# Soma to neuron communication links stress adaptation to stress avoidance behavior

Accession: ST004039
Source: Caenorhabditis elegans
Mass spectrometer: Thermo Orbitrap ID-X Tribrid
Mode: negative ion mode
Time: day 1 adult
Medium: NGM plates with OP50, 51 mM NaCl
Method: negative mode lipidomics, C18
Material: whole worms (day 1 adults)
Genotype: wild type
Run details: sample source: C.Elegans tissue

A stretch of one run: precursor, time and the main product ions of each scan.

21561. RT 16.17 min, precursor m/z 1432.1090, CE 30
{"mz": [223.995,267.233,267.266,268.236,281.250,373.793,375.366,378.813,386.115,446.302,464.317,714.542,715.552,716.561,823.527],
 "intensity": [0.04,1.00,0.08,0.19,0.17,0.04,0.06,0.05,0.05,0.05,0.08,0.27,0.10,0.13,0.05]}

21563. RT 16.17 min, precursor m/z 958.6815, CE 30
{"mz": [135.052,173.046,582.044,626.191,748.730,787.638],
 "intensity": [0.19,1.00,0.18,0.16,0.19,0.21]}

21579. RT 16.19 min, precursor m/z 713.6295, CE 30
{"mz": [267.233,446.305,464.315],
 "intensity": [1.00,0.04,0.08]}

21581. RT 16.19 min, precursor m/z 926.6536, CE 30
{"mz": [141.017,213.948,226.998,283.264,284.271,398.116,604.565,622.575,784.631,806.611],
 "intensity": [1.00,0.09,0.09,0.59,0.10,0.09,0.21,0.10,0.43,0.27]}

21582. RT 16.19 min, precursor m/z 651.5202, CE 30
{"mz": [71.762,151.383,158.975,416.560,585.920],
 "intensity": [0.81,0.77,1.00,0.84,0.96]}

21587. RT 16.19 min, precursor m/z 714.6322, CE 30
{"mz": [267.233,268.236,446.304,464.315],
 "intensity": [1.00,0.07,0.04,0.08]}

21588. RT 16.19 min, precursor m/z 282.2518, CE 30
{"mz": [65.162,67.964,73.225,85.972,101.345,212.742,282.252],
 "intensity": [0.07,0.06,0.08,0.07,0.08,0.07,1.00]}

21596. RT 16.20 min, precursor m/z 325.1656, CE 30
{"mz": [325.165,325.237,325.276,325.315],
 "intensity": [0.89,0.80,1.00,0.75]}

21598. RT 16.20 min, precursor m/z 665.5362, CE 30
{"mz": [86.482,99.068,418.319],
 "intensity": [0.90,0.98,1.00]}

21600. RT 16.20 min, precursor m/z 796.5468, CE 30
{"mz": [116.989,267.233,268.236,279.234,281.250,295.266,464.319,715.544,716.561],
 "intensity": [0.05,1.00,0.48,0.12,0.19,0.16,0.09,0.27,0.14]}

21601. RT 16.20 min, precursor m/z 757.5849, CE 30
{"mz": [116.982,140.012,168.043,255.810,269.249,281.248,282.253,297.281,305.250,306.252,307.256,308.257,309.280,309.324,329.661,463.777],
 "intensity": [0.04,0.05,0.20,0.04,0.56,0.27,0.05,0.08,0.15,0.30,0.21,0.07,1.00,0.06,0.04,0.04]}

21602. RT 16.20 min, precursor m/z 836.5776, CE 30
{"mz": [124.001,269.250,270.254,283.267,305.249,306.254,427.146,448.322,466.331,754.576,755.577,787.640],
 "intensity": [0.03,0.03,0.03,0.04,1.00,0.08,0.03,0.04,0.11,0.27,0.06,0.08]}

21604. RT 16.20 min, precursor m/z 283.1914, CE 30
{"mz": [57.034],
 "intensity": [1.00]}

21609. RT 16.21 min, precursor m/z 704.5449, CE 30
{"mz": [79.623,90.085,101.253,155.720,180.293,398.816,553.276],
 "intensity": [0.93,0.93,0.86,0.87,0.86,0.85,1.00]}

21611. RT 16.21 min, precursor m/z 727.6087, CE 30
{"mz": [78.959,140.012,141.016,267.234,281.247],
 "intensity": [0.32,1.00,0.06,0.03,0.06]}

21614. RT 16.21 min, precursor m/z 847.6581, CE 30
{"mz": [168.043,255.231,773.615,774.618,787.628],
 "intensity": [0.53,0.14,0.86,0.18,1.00]}

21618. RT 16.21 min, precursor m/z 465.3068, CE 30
{"mz": [59.014,61.988,162.155,380.724,405.289,405.686],
 "intensity": [1.00,0.20,0.14,0.16,0.34,0.18]}

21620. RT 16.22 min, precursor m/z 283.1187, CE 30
{"mz": [193.040],
 "intensity": [1.00]}

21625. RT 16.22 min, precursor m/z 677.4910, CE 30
{"mz": [193.240,237.030,358.419,628.841],
 "intensity": [0.91,1.00,0.95,0.99]}

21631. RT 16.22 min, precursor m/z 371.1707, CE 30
{"mz": [59.014,143.071,145.986,337.277],
 "intensity": [1.00,0.27,0.24,0.20]}

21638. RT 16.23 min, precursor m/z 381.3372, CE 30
{"mz": [50.996,128.002,261.037,381.333],
 "intensity": [0.15,0.14,0.16,1.00]}

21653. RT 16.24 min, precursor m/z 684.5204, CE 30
{"mz": [207.787,417.316,513.994,582.279,664.566],
 "intensity": [0.89,0.90,0.89,0.86,1.00]}

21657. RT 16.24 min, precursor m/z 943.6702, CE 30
{"mz": [124.962,129.019,141.017,281.249,476.539,787.641],
 "intensity": [0.11,0.10,1.00,0.16,0.10,0.30]}

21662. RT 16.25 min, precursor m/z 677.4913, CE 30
{"mz": [160.063,220.837,236.771,517.144],
 "intensity": [0.96,0.90,0.97,1.00]}

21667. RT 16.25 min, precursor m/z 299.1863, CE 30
{"mz": [59.014,84.984,87.009,87.045,217.003,299.190],
 "intensity": [1.00,0.30,0.70,0.31,0.71,0.82]}

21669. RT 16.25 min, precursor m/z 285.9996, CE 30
{"mz": [59.014,127.075],
 "intensity": [1.00,0.19]}

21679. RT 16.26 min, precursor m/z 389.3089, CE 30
{"mz": [59.014,62.884,113.061,276.938],
 "intensity": [1.00,0.03,0.03,0.03]}

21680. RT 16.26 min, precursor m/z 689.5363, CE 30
{"mz": [184.448,303.728,597.688,641.874],
 "intensity": [0.96,0.94,0.98,1.00]}

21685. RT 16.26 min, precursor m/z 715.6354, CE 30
{"mz": [253.217,255.233,267.195,267.233,268.236,281.248,282.254,464.318,465.323,466.328],
 "intensity": [0.17,0.04,0.03,1.00,0.32,0.33,0.02,0.03,0.03,0.06]}

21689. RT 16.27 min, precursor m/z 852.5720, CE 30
{"mz": [140.013,196.038,279.233,280.238,282.897,295.263,311.296,311.339,424.378,432.208,450.185,508.343,770.570,771.570],
 "intensity": [0.04,0.02,1.00,0.06,0.02,0.14,0.28,0.03,0.02,0.02,0.02,0.05,0.22,0.04]}

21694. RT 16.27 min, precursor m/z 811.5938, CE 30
{"mz": [107.059,140.012,295.265,683.872,722.100,729.451,729.591,730.594,774.222],
 "intensity": [0.03,0.23,0.08,0.04,0.04,0.03,1.00,0.16,0.04]}

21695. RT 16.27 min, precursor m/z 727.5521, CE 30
{"mz": [204.147,269.249,279.233,281.250,295.267,667.607],
 "intensity": [0.17,0.53,1.00,0.53,0.28,0.54]}

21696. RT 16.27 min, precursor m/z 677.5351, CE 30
{"mz": [90.014,172.799,202.192,477.741],
 "intensity": [0.92,1.00,0.97,0.97]}

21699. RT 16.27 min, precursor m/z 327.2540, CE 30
{"mz": [59.014,73.933,87.009,100.990,113.061,309.244,327.257],
 "intensity": [0.41,0.21,0.22,0.18,0.25,0.31,1.00]}

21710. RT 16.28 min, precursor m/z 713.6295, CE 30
{"mz": [121.030,267.196,267.233,281.250,381.324,464.316],
 "intensity": [0.11,0.03,1.00,0.08,0.03,0.07]}

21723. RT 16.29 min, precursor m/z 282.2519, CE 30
{"mz": [84.104,123.908,249.085,282.252],
 "intensity": [0.07,0.07,0.07,1.00]}

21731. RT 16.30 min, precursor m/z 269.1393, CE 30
{"mz": [72.993,269.139],
 "intensity": [1.00,0.78]}

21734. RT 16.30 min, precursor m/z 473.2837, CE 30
{"mz": [59.014,87.008,256.262,473.283],
 "intensity": [0.29,0.10,0.07,1.00]}

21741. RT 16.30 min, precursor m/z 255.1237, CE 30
{"mz": [211.134,255.124],
 "intensity": [0.46,1.00]}

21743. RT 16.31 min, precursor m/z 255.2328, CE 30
{"mz": [87.009,255.233],
 "intensity": [0.01,1.00]}
